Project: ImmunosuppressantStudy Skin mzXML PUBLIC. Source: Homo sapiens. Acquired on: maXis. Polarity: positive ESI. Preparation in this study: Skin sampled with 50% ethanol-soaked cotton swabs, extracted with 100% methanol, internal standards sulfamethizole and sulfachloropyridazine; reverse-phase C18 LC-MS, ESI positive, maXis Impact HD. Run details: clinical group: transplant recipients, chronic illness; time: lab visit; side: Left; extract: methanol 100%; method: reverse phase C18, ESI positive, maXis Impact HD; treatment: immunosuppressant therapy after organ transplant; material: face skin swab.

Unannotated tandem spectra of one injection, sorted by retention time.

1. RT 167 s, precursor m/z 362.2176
very strong (above 50% of base peak): [181.0500]
strong (20-50%): [167.0690]
medium (5-20%): [325.1006, 242.0488, 232.0769, 198.0664, 182.0540, 161.0626, 139.0756, 133.0647]

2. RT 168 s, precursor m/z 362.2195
very strong (above 50% of base peak): [181.0503]
strong (20-50%): [167.0732, 137.0611]
medium (5-20%): [307.1458, 199.0602, 182.0543, 181.0191, 165.0938, 140.0494, 119.0876]

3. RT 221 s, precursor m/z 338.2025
very strong (above 50% of base peak): [338.2011, 243.1044]
strong (20-50%): [336.2293, 234.1487, 192.1114, 184.0956, 163.1472, 130.1172, 109.1030, 95.0846]

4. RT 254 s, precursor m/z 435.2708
very strong (above 50% of base peak): [435.2707, 433.2544]
medium (5-20%): [417.2569, 334.1766, 293.1303, 198.0665, 181.0551, 175.0788, 173.1343, 134.0975]

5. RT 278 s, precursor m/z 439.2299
very strong (above 50% of base peak): [439.2281]
strong (20-50%): [437.2823]
medium (5-20%): [437.2532, 245.1461, 223.1335, 221.1549, 211.0991, 181.1248, 168.1089, 139.1092]

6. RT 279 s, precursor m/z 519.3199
very strong (above 50% of base peak): [519.3276]
medium (5-20%): [517.3107, 517.2791, 461.2853, 227.1283, 205.1201, 189.1102, 149.0582, 97.1011, 83.0501]

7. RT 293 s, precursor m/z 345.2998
very strong (above 50% of base peak): [240.2323]
strong (20-50%): [241.2360]
medium (5-20%): [242.2366, 183.1760, 95.0856]
weak (below 5%): [155.1091, 137.0966, 131.0845, 109.1022, 83.0874]

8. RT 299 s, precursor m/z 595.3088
very strong (above 50% of base peak): [595.3074]
strong (20-50%): [209.0796]
medium (5-20%): [593.3708, 593.3274, 435.2025, 409.2236, 407.2029, 245.1350, 227.1288, 189.1144]

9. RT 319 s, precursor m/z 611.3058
very strong (above 50% of base peak): [609.3356, 423.2368, 423.1975, 409.2215, 368.1982, 311.1224, 227.1262, 225.1075, 211.0968, 207.1370]

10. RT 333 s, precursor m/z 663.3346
very strong (above 50% of base peak): [663.3327]
strong (20-50%): [475.2296, 437.2168, 249.1095]
medium (5-20%): [476.2278, 421.2200, 228.1306, 227.1287, 211.0944, 184.0728]

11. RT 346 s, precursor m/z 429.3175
very strong (above 50% of base peak): [429.3164]
medium (5-20%): [411.1734, 393.1549, 387.1720, 347.1854, 331.2149, 313.2058, 287.1860, 189.1639, 149.1238]

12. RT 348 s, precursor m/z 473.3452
very strong (above 50% of base peak): [473.3442]
medium (5-20%): [361.2044, 249.1863, 209.1188, 177.0951, 147.1026, 147.0833, 119.0854, 109.1064, 107.0916]

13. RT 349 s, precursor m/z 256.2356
very strong (above 50% of base peak): [240.2668]
strong (20-50%): [242.1729, 241.2730]
medium (5-20%): [171.1148, 145.0664, 140.1416, 115.0584, 97.0663, 94.0814, 93.0695]

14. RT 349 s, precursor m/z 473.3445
very strong (above 50% of base peak): [473.3433]
medium (5-20%): [455.3547, 236.1477, 205.1209, 195.1154, 187.1181, 121.1047, 108.0842, 95.0866, 81.0676]

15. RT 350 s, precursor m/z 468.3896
very strong (above 50% of base peak): [386.2965, 385.2927]
medium (5-20%): [387.3000, 305.2110, 253.1980, 203.1439, 147.1205, 121.1063, 107.0826, 79.0577]

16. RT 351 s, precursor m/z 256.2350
very strong (above 50% of base peak): [240.2682]
strong (20-50%): [241.2714, 227.1480]
medium (5-20%): [242.1651, 209.1333, 177.1720, 172.0852, 157.0997, 121.0208, 81.0712]

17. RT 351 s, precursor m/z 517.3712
very strong (above 50% of base peak): [258.2795]
strong (20-50%): [517.3683, 184.0746]
medium (5-20%): [515.3409, 515.2916, 363.2360, 259.2827, 175.1131, 125.0052, 111.0839]

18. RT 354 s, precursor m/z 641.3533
very strong (above 50% of base peak): [561.3962]
strong (20-50%): [562.3992]
medium (5-20%): [563.4000, 227.2022, 227.1267]
weak (below 5%): [639.3589, 467.1887, 235.1798, 137.0966, 119.0854]

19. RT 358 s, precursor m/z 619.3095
very strong (above 50% of base peak): [619.3086, 540.0054]
medium (5-20%): [558.0164, 477.9884, 475.9953, 455.9887, 415.9702, 413.9763, 393.9711, 331.9529]

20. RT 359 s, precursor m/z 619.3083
very strong (above 50% of base peak): [619.3102]
strong (20-50%): [540.0076]
medium (5-20%): [558.0189, 499.3600, 477.9913, 475.9955, 455.9878, 415.9746, 393.9696, 331.9541]

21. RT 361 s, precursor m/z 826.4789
very strong (above 50% of base peak): [531.2550]
strong (20-50%): [732.5400]
medium (5-20%): [824.4852, 823.4512, 533.2612, 532.2579, 429.3181, 177.1113, 135.0833, 133.0867]

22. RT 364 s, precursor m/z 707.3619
very strong (above 50% of base peak): [707.3613]
strong (20-50%): [365.1361]
medium (5-20%): [607.4299, 606.4278, 605.4180]
weak (below 5%): [705.4139, 608.4349, 588.4057, 366.1358, 189.1240]

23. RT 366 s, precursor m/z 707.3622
very strong (above 50% of base peak): [707.3627]
medium (5-20%): [606.4257]
weak (below 5%): [608.4307, 607.4282, 605.4215, 587.4114, 227.1280, 173.0992, 151.0734, 133.0889]

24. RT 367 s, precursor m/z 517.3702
very strong (above 50% of base peak): [517.3762]
medium (5-20%): [468.2980, 245.1369, 231.1255, 227.1319, 193.1176, 184.0743, 163.1448, 125.0974, 104.1064]

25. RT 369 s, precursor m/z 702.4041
very strong (above 50% of base peak): [605.4225]
strong (20-50%): [606.4249]
medium (5-20%): [607.4283]

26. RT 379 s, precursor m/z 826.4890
very strong (above 50% of base peak): [313.2740, 245.1386, 227.1265]
strong (20-50%): [483.3680, 314.2764, 246.1409, 189.1116]
medium (5-20%): [484.3685, 228.1314, 171.1015]

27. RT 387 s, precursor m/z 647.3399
very strong (above 50% of base peak): [647.3409]
weak (below 5%): [645.3975, 527.3894, 405.2788, 375.3325, 337.2454, 221.1408, 153.0502, 133.0871, 127.1134]

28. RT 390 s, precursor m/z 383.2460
very strong (above 50% of base peak): [327.0757]
strong (20-50%): [233.0356]
medium (5-20%): [328.0836, 301.1677, 297.2957, 260.2461, 248.1249, 233.0013, 185.0886, 107.0736]

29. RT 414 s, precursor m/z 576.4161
very strong (above 50% of base peak): [576.4165]
medium (5-20%): [397.3467]
weak (below 5%): [574.3723, 573.2985, 398.3480, 379.3417, 249.1454, 167.1059, 139.0779, 107.0885]

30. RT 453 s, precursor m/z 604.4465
very strong (above 50% of base peak): [604.4455]
medium (5-20%): [349.1646, 306.1761, 239.1453, 177.1118, 147.0799, 137.1332, 133.0861, 109.1002, 107.0874]

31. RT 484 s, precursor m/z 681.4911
very strong (above 50% of base peak): [679.4392]
medium (5-20%): [551.3273, 505.3495, 495.2686, 491.3368, 227.1282, 211.0909, 189.1123, 177.1122, 135.1205]

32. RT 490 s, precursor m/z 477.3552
very strong (above 50% of base peak): [477.3528]
medium (5-20%): [475.3375, 219.0838, 197.0773, 189.1312, 135.0812, 127.0396, 121.1063, 109.1052, 97.1070]

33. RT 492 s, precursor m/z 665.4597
very strong (above 50% of base peak): [665.4601]
strong (20-50%): [663.4771, 409.2202]
medium (5-20%): [505.3493, 495.2674, 477.3572, 227.1265, 189.1111, 184.0738, 125.0974]

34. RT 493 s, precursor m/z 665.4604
very strong (above 50% of base peak): [665.4604, 663.4719, 495.2684, 184.0739]
strong (20-50%): [662.4469, 551.3249, 496.2670]
medium (5-20%): [552.3303, 439.2005, 249.1097]

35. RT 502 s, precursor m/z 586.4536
very strong (above 50% of base peak): [333.1695, 293.1740, 275.1625, 195.1040, 149.0968]
strong (20-50%): [294.1771, 263.1611, 168.1102, 153.0885, 147.1190]

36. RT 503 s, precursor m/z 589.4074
very strong (above 50% of base peak): [589.4028, 333.1681]
strong (20-50%): [587.4373, 587.3947, 334.1692]
medium (5-20%): [409.3399, 331.1486, 233.1140, 111.1217, 95.0862]

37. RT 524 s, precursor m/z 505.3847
very strong (above 50% of base peak): [505.3862]
weak (below 5%): [503.0980, 393.1434, 256.2312, 255.2324, 252.2514, 199.1330, 189.0572, 161.1087, 79.0595]

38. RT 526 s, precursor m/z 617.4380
very strong (above 50% of base peak): [617.4393]
strong (20-50%): [333.1665]
medium (5-20%): [615.4276, 540.0085, 393.3479, 335.1842, 331.1518, 309.2032, 177.0872]
weak (below 5%): [579.4460]

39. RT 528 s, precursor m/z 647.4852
very strong (above 50% of base peak): [647.4857, 645.4686]
strong (20-50%): [391.2459, 361.1949, 335.1815]
medium (5-20%): [644.4601, 561.4119, 392.2459, 363.2129, 336.2253]

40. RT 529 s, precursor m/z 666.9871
very strong (above 50% of base peak): [173.1540]
strong (20-50%): [665.4467, 413.2651, 411.3633, 387.2525, 377.2306, 315.1601, 183.1009, 117.0936, 115.1130]

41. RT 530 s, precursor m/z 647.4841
very strong (above 50% of base peak): [645.4689]
strong (20-50%): [644.4521, 363.2138]
medium (5-20%): [391.2434, 389.2296, 387.2117, 347.2165, 319.1891, 277.1241, 211.0991]

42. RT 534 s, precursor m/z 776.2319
very strong (above 50% of base peak): [359.0269, 355.0692, 299.0622]
strong (20-50%): [373.0819, 371.1017, 357.0702, 356.0721, 309.2796, 223.0617, 167.0583]

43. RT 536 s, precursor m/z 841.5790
very strong (above 50% of base peak): [841.5730, 203.1275]
strong (20-50%): [839.5538, 261.1663, 175.1337, 117.0926, 87.0456]
medium (5-20%): [475.2845, 341.1953, 317.1723]

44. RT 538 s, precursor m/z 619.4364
very strong (above 50% of base peak): [617.4390, 540.0082, 361.2356]
strong (20-50%): [558.0208, 477.9866, 475.9928, 413.9766, 393.9685, 335.1936, 321.1698]

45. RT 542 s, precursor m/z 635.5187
very strong (above 50% of base peak): [635.5217]
strong (20-50%): [633.4713]
medium (5-20%): [521.3123, 335.1801, 291.1713, 282.2509, 197.0822, 194.1235, 135.0804, 122.0351]

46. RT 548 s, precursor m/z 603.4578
very strong (above 50% of base peak): [319.1891]
strong (20-50%): [603.4581, 320.1916]
medium (5-20%): [601.5237, 601.4416, 413.3664, 317.1747, 265.2076, 163.0838, 135.1143]

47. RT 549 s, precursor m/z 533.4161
very strong (above 50% of base peak): [533.4193]
medium (5-20%): [531.7014, 530.4142, 282.2812, 267.1206, 258.1976, 177.0951, 159.1181, 150.0959]
weak (below 5%): [321.1785]

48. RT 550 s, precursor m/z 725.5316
very strong (above 50% of base peak): [725.5374, 723.5767, 469.2930, 262.2525, 211.0967, 173.1584, 115.1104]
strong (20-50%): [723.5405, 195.1333, 174.1568]

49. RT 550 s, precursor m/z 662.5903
very strong (above 50% of base peak): [283.2639]
strong (20-50%): [403.2476, 284.2672]
medium (5-20%): [660.4872, 659.4846, 404.2472, 285.2736, 269.2498, 255.2307, 225.1877]

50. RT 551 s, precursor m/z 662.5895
very strong (above 50% of base peak): [283.2631, 255.2323]
strong (20-50%): [660.4903, 284.2679, 269.2480]
medium (5-20%): [659.4839, 404.2484, 403.2437, 377.2227, 225.1859]

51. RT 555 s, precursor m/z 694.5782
very strong (above 50% of base peak): [227.2005]
strong (20-50%): [694.5682, 255.2313]
medium (5-20%): [401.2229, 377.2365, 281.2466, 267.1180, 213.1828, 211.1514, 149.0962]

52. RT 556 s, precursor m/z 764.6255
very strong (above 50% of base peak): [253.2172]
strong (20-50%): [762.5562, 283.2631, 281.2482, 254.2188]
medium (5-20%): [761.5306, 485.2851, 186.1253, 181.0847, 139.0652]

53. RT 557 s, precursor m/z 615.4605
very strong (above 50% of base peak): [317.1714]
strong (20-50%): [615.4554, 319.1826, 301.1412, 283.2687]
medium (5-20%): [318.1802, 307.1843, 269.2489, 201.1476, 111.0798]

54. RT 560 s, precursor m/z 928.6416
very strong (above 50% of base peak): [928.6468, 233.1733, 203.1281, 87.0454]
strong (20-50%): [926.6485, 925.6344, 281.2556, 227.2019, 117.0931, 115.0778]

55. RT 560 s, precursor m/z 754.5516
very strong (above 50% of base peak): [255.2330, 241.2157]
strong (20-50%): [752.6108, 751.6066, 256.2345, 227.2013, 173.1552]
medium (5-20%): [291.2335, 247.2048, 228.2029]

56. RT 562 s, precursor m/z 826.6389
very strong (above 50% of base peak): [281.2485]
strong (20-50%): [826.6280, 227.2024]
medium (5-20%): [515.2629, 291.2359, 283.2643, 282.2531, 255.2319, 219.2107, 189.1149]

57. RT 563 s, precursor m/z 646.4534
very strong (above 50% of base peak): [646.4542, 563.3822, 495.3167, 400.2566, 361.2361, 309.2814, 255.2306, 223.0975, 157.1299, 117.0921]

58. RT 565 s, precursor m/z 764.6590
very strong (above 50% of base peak): [283.2645]
strong (20-50%): [284.2691, 255.2318]
medium (5-20%): [764.6548, 762.5408, 761.5955, 761.5527, 395.3711, 269.2476, 133.0844]

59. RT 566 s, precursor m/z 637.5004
very strong (above 50% of base peak): [637.5005]
medium (5-20%): [635.3365, 337.2855, 315.1703, 303.2370, 283.2583, 265.1328, 245.1554, 195.1012, 121.1019]

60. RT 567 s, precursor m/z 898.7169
very strong (above 50% of base peak): [255.2318]
strong (20-50%): [256.2360]
medium (5-20%): [898.7099, 283.2637, 241.2165, 228.2041, 227.2009, 177.1151, 133.0857, 117.0926]

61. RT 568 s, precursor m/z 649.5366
very strong (above 50% of base peak): [649.5372]
strong (20-50%): [647.4854]
medium (5-20%): [647.7551, 647.4285, 647.3513, 362.2404, 361.2368, 269.2475, 195.1014, 87.0466]

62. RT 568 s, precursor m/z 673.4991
very strong (above 50% of base peak): [673.5010]
strong (20-50%): [387.2131, 361.2335]
medium (5-20%): [671.5175, 389.2261, 361.2003, 345.2030, 283.2657, 269.2438, 199.0966]

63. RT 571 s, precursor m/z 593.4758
very strong (above 50% of base peak): [593.4727]
medium (5-20%): [591.3987]
weak (below 5%): [590.4125, 393.3330, 337.3661, 310.3037, 235.1331, 118.1247, 97.0639, 89.0643]

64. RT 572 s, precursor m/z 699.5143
very strong (above 50% of base peak): [699.5173]
medium (5-20%): [697.5517, 403.2500, 401.2341, 363.2559, 361.2341, 309.2796, 285.0155, 207.1385, 139.0756]

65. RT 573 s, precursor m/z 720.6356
very strong (above 50% of base peak): [283.2619]
strong (20-50%): [284.2687, 269.2468, 255.2319]
medium (5-20%): [717.5310, 475.3716, 411.3629, 377.2233, 297.2779, 131.0371]

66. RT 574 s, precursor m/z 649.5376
very strong (above 50% of base peak): [649.5353]
strong (20-50%): [647.4871, 281.2487]
medium (5-20%): [362.2384, 361.2359, 283.2614, 267.2315, 221.1607, 185.1522, 179.0749]

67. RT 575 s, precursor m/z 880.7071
very strong (above 50% of base peak): [281.2472]
strong (20-50%): [880.7109]
medium (5-20%): [878.6387, 282.2508, 268.2361, 267.2330, 254.2222, 253.2183, 155.1096, 121.1040]

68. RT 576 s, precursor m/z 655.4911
very strong (above 50% of base peak): [655.4907]
medium (5-20%): [653.5159, 653.4456, 652.5131, 529.3522, 389.2480, 319.2021, 309.2748, 284.2635, 269.2507]

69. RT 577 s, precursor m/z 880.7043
very strong (above 50% of base peak): [281.2474]
strong (20-50%): [880.7056, 879.1008, 253.2159]
medium (5-20%): [878.6070, 282.2532, 267.2343, 237.2162, 219.2105, 135.0794]

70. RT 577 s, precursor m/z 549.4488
very strong (above 50% of base peak): [549.4518]
strong (20-50%): [333.1634, 306.1336, 305.1372, 298.3434, 132.9837]
medium (5-20%): [311.2208, 268.1635, 151.1124, 137.1262]

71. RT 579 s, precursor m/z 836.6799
very strong (above 50% of base peak): [281.2480]
medium (5-20%): [836.6816, 282.2501, 267.2302, 253.2154, 219.2100, 175.1349, 169.1954, 89.0620]
weak (below 5%): [133.0871]

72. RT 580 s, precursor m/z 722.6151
very strong (above 50% of base peak): [255.2325]
medium (5-20%): [722.6119, 283.2646, 256.2357, 227.1999]
weak (below 5%): [284.2669, 269.2456, 241.2193, 117.0930, 89.0607]

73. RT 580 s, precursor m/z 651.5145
very strong (above 50% of base peak): [651.5178]
medium (5-20%): [649.5392, 649.4959, 648.4839, 535.4321, 309.2814, 248.2382, 173.1346, 171.0993, 99.0834]

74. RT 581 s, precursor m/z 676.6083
very strong (above 50% of base peak): [283.2635]
strong (20-50%): [284.2669, 269.2496, 255.2329]
medium (5-20%): [673.5073, 439.1956, 387.3098, 333.1670, 256.2355, 241.2179]

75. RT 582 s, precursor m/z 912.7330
very strong (above 50% of base peak): [255.2316]
strong (20-50%): [269.2459]
medium (5-20%): [912.7277, 909.6514, 909.5706, 359.1827, 256.2358, 241.2132, 227.2000, 133.0861]

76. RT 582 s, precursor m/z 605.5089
very strong (above 50% of base peak): [605.5131]
medium (5-20%): [603.4888, 603.4014, 535.4249, 267.2334, 263.1609, 261.1566, 255.2349, 253.2172, 219.1045]

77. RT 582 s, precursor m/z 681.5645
very strong (above 50% of base peak): [681.5591, 255.2323]
strong (20-50%): [256.2352]
medium (5-20%): [495.2685, 284.2635, 283.2626, 269.2462, 233.1738, 227.2017, 207.1354]

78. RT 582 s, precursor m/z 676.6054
very strong (above 50% of base peak): [255.2321]
strong (20-50%): [283.2640]
medium (5-20%): [674.4974, 284.2684, 269.2463, 256.2359, 228.2042, 227.2010]
weak (below 5%): [241.2138, 133.0889]

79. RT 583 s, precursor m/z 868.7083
very strong (above 50% of base peak): [269.2470, 255.2317]
strong (20-50%): [227.1997]
medium (5-20%): [868.7023, 283.2607, 270.2501, 256.2353]
weak (below 5%): [241.2162, 221.1433, 117.0926]

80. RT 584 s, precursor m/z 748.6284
very strong (above 50% of base peak): [281.2484]
strong (20-50%): [282.2494]
medium (5-20%): [748.6313, 746.5676, 745.5544, 253.2168, 219.2115, 177.1082, 135.1165, 133.0872]

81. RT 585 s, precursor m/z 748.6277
very strong (above 50% of base peak): [281.2481]
strong (20-50%): [282.2505]
medium (5-20%): [748.6285, 283.2562, 267.2326, 253.2181, 219.2112, 133.0863]
weak (below 5%): [745.5610, 185.1548]

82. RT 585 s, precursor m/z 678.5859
very strong (above 50% of base peak): [255.2314]
strong (20-50%): [283.2637, 227.2019]
medium (5-20%): [675.5190, 608.3967, 335.1863, 269.2412, 267.1201, 256.2354, 241.2172]

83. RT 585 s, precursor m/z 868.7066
very strong (above 50% of base peak): [255.2329]
strong (20-50%): [269.2448, 256.2360, 227.2007]
medium (5-20%): [868.7006, 866.7603, 866.6518, 551.0267, 283.2611, 270.2548]

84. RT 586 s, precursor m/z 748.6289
very strong (above 50% of base peak): [281.2479]
strong (20-50%): [745.5602, 282.2494, 253.2172]
medium (5-20%): [746.5583, 298.2812, 267.2343, 254.2186, 135.1196, 105.0663]

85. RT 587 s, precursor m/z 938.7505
very strong (above 50% of base peak): [281.2477]
strong (20-50%): [938.7520]
medium (5-20%): [295.2622, 282.2486, 267.2311, 253.2154, 237.2216, 177.1142, 137.1333, 123.1200]

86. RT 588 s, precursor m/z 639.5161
very strong (above 50% of base peak): [639.5154]
medium (5-20%): [637.5374]
weak (below 5%): [637.4857, 637.4721, 257.2394, 256.2343, 255.2280, 237.1270, 203.1349, 133.0825]

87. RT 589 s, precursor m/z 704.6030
very strong (above 50% of base peak): [281.2473]
medium (5-20%): [282.2520, 267.2307, 253.2168, 219.2110]
weak (below 5%): [704.5936, 702.5333, 309.2786, 135.1181, 121.1038]

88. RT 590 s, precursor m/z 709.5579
very strong (above 50% of base peak): [709.5571]
strong (20-50%): [707.5825]
medium (5-20%): [401.2296, 361.2333, 282.2508]
weak (below 5%): [707.4160, 706.4742, 411.1917, 399.2248, 281.2472]

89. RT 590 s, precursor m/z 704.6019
very strong (above 50% of base peak): [281.2470]
strong (20-50%): [282.2516]
medium (5-20%): [702.5335, 701.5331, 587.4631, 267.2323, 253.2116, 233.1713, 219.2086, 185.1537]

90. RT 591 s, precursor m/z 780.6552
very strong (above 50% of base peak): [255.2323]
strong (20-50%): [283.2635, 269.2477, 256.2373]
medium (5-20%): [780.6525, 311.2936, 284.2661, 270.2477, 227.2003]
weak (below 5%): [87.0461]

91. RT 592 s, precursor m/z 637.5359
very strong (above 50% of base peak): [637.5355]
medium (5-20%): [635.4722, 634.7170, 485.3367, 284.2622, 283.2647, 269.2474, 255.2319, 236.1091]
weak (below 5%): [279.1694]

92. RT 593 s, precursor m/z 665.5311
very strong (above 50% of base peak): [665.5330]
medium (5-20%): [663.5527]
weak (below 5%): [663.4407, 663.2610, 405.2509, 283.2515, 282.2498, 251.1458, 237.1080, 135.1050]

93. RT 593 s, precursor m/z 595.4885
very strong (above 50% of base peak): [595.4903]
medium (5-20%): [593.5082]
weak (below 5%): [593.3975, 310.3034, 270.2484, 256.2355, 233.0472, 223.1055, 197.0814, 124.0187]

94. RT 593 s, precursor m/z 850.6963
very strong (above 50% of base peak): [281.2477]
medium (5-20%): [850.6985, 325.2817, 295.2581, 283.2579, 282.2519, 267.2321, 253.2157, 237.2220, 219.2082]

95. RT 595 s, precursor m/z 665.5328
very strong (above 50% of base peak): [665.5325]
medium (5-20%): [663.5558, 281.2463]
weak (below 5%): [663.4318, 663.3779, 663.3278, 311.1477, 283.2555, 282.2519, 155.1071]
